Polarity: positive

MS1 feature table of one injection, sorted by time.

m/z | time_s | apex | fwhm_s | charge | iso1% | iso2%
391.284 | 1484 | 8.6e3 | 49 | - | - | -
378.014 | 1484 | 5.8e3 | 14 | - | - | -
498.169 | 1489 | 2.8e4 | 9 | - | - | -
1132.737 | 1489 | 1.0e4 | 34 | - | - | -
188.016 | 1491 | 1.8e4 | 70 | - | - | -
610.305 | 1491 | 1.0e4 | 92 | - | - | -
294.264 | 1491 | 9.8e3 | 47 | - | - | -
142.097 | 1491 | 8.9e3 | 23 | - | - | -
188.021 | 1495 | 9.1e3 | 55 | - | - | -
1119.765 | 1495 | 7.4e3 | 16 | - | - | -
541.280 | 1497 | 1.8e4 | 19 | - | - | -
117.590 | 1497 | 1.1e4 | 14 | - | - | -
249.206 | 1499 | 1.9e4 | 56 | - | - | -
405.200 | 1499 | 7.2e3 | 33 | - | - | -
195.087 | 1501 | 1.4e4 | 33 | - | - | -
1140.654 | 1501 | 1.1e4 | 109 | - | - | -
811.876 | 1501 | 7.5e3 | 14 | - | - | -
608.136 | 1504 | 2.6e4 | 11 | - | - | -
195.087 | 1504 | 1.3e4 | 22 | - | - | -
324.207 | 1504 | 9.0e3 | 18 | - | - | -
249.207 | 1505 | 1.4e4 | 27 | - | - | -
540.592 | 1505 | 7.5e3 | 18 | - | - | -
470.356 | 1507 | 2.8e4 | 134 | - | - | -
1101.616 | 1507 | 1.2e4 | 17 | - | - | -
559.363 | 1507 | 1.2e4 | 53 | - | - | -
143.118 | 1507 | 1.0e4 | 31 | - | - | -
224.185 | 1509 | 2.2e4 | 68 | - | - | -
610.273 | 1509 | 2.2e4 | 25 | - | - | -
188.019 | 1509 | 2.1e4 | 66 | - | - | -
189.018 | 1509 | 1.2e4 | 90 | - | - | -
142.097 | 1509 | 1.0e4 | 25 | - | - | -
381.035 | 1513 | 2.9e4 | 29 | - | - | -
1102.621 | 1513 | 7.0e3 | 34 | - | - | -
541.280 | 1515 | 2.1e4 | 46 | - | - | -
978.263 | 1515 | 1.9e4 | 9 | - | - | -
198.185 | 1515 | 1.4e4 | 27 | - | - | -
540.938 | 1515 | 1.1e4 | 16 | - | - | -
493.116 | 1515 | 9.6e3 | 12 | - | - | -
738.250 | 1515 | 8.0e3 | 9 | - | - | -
235.173 | 1515 | 7.8e3 | 174 | - | - | -
